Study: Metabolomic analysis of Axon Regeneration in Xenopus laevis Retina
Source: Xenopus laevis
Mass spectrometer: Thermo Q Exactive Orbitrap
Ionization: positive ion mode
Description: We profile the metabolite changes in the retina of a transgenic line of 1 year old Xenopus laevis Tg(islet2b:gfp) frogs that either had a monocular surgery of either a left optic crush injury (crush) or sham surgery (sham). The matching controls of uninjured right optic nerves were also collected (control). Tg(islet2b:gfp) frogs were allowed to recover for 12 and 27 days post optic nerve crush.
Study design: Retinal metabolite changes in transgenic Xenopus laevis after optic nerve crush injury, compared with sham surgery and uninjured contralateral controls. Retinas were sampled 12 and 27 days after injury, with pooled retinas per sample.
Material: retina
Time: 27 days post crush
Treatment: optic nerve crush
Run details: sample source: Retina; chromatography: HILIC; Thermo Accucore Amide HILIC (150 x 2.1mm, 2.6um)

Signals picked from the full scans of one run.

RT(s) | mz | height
30 | 270.242 | 2.4e5
30 | 128.143 | 2.4e5
30 | 185.159 | 2.4e5
30 | 106.065 | 2.4e5
30 | 604.440 | 2.4e5
30 | 417.208 | 2.3e5
30 | 181.133 | 2.3e5
30 | 174.185 | 2.3e5
30 | 407.049 | 2.3e5
30 | 240.967 | 2.2e5
30 | 340.357 | 2.2e5
30 | 713.443 | 2.1e5
30 | 212.201 | 2.1e5
37 | 83.061 | 6.9e5
37 | 87.100 | 6.9e5
37 | 102.128 | 3.3e5
37 | 103.095 | 2.4e5
37 | 69.045 | 2.2e5
37 | 95.061 | 2.2e5
38 | 282.315 | 2.0e6
38 | 300.325 | 1.8e6
38 | 263.088 | 1.8e6
38 | 360.362 | 1.5e6
38 | 105.043 | 1.5e6
38 | 273.167 | 1.4e6
38 | 305.156 | 1.4e6
38 | 261.130 | 1.4e6
38 | 125.107 | 1.4e6
38 | 233.201 | 1.3e6
38 | 139.123 | 1.3e6
38 | 318.291 | 1.3e6
38 | 337.146 | 1.2e6
38 | 132.102 | 1.2e6
38 | 324.150 | 1.2e6
38 | 118.086 | 1.2e6
38 | 353.145 | 1.1e6
38 | 344.227 | 1.1e6
38 | 118.123 | 1.1e6
38 | 300.201 | 1.0e6
38 | 388.253 | 9.4e5
38 | 144.982 | 8.4e5
38 | 349.182 | 7.8e5
38 | 203.175 | 7.7e5
38 | 532.383 | 7.2e5
38 | 215.125 | 7.2e5
38 | 277.114 | 7.2e5
38 | 346.310 | 7.1e5
38 | 196.206 | 6.9e5
38 | 228.268 | 6.7e5
38 | 576.409 | 6.7e5
38 | 155.144 | 6.6e5
38 | 208.118 | 6.0e5
38 | 432.279 | 6.0e5
38 | 116.107 | 6.0e5
38 | 566.344 | 5.9e5
38 | 328.232 | 5.5e5
38 | 610.370 | 5.5e5
38 | 153.138 | 5.4e5
38 | 313.198 | 5.4e5
38 | 620.435 | 5.4e5
38 | 488.357 | 5.3e5
38 | 141.138 | 5.2e5
38 | 522.318 | 5.1e5
38 | 119.118 | 5.0e5
38 | 318.278 | 4.9e5
38 | 654.396 | 4.8e5
38 | 195.122 | 4.8e5
38 | 296.294 | 4.7e5
38 | 147.121 | 4.6e5
38 | 365.156 | 4.6e5
38 | 173.078 | 4.6e5
38 | 240.180 | 4.6e5
38 | 331.208 | 4.6e5
38 | 182.190 | 4.5e5
38 | 393.208 | 4.4e5
38 | 130.159 | 4.3e5
38 | 326.377 | 4.2e5
38 | 212.149 | 4.1e5
38 | 270.279 | 3.9e5
38 | 493.312 | 3.9e5
38 | 342.336 | 3.9e5
38 | 312.289 | 3.8e5
38 | 321.130 | 3.8e5
38 | 476.305 | 3.7e5
38 | 233.078 | 3.6e5
38 | 146.980 | 3.5e5
38 | 444.331 | 3.5e5
38 | 160.133 | 3.5e5
38 | 114.111 | 3.4e5
38 | 664.461 | 3.4e5
38 | 79.990 | 3.4e5
38 | 242.284 | 3.3e5
38 | 698.423 | 3.3e5
38 | 277.104 | 3.2e5
38 | 553.313 | 3.1e5
38 | 255.156 | 3.1e5
38 | 409.182 | 3.1e5
38 | 527.273 | 3.0e5
38 | 111.092 | 3.0e5
38 | 314.305 | 3.0e5
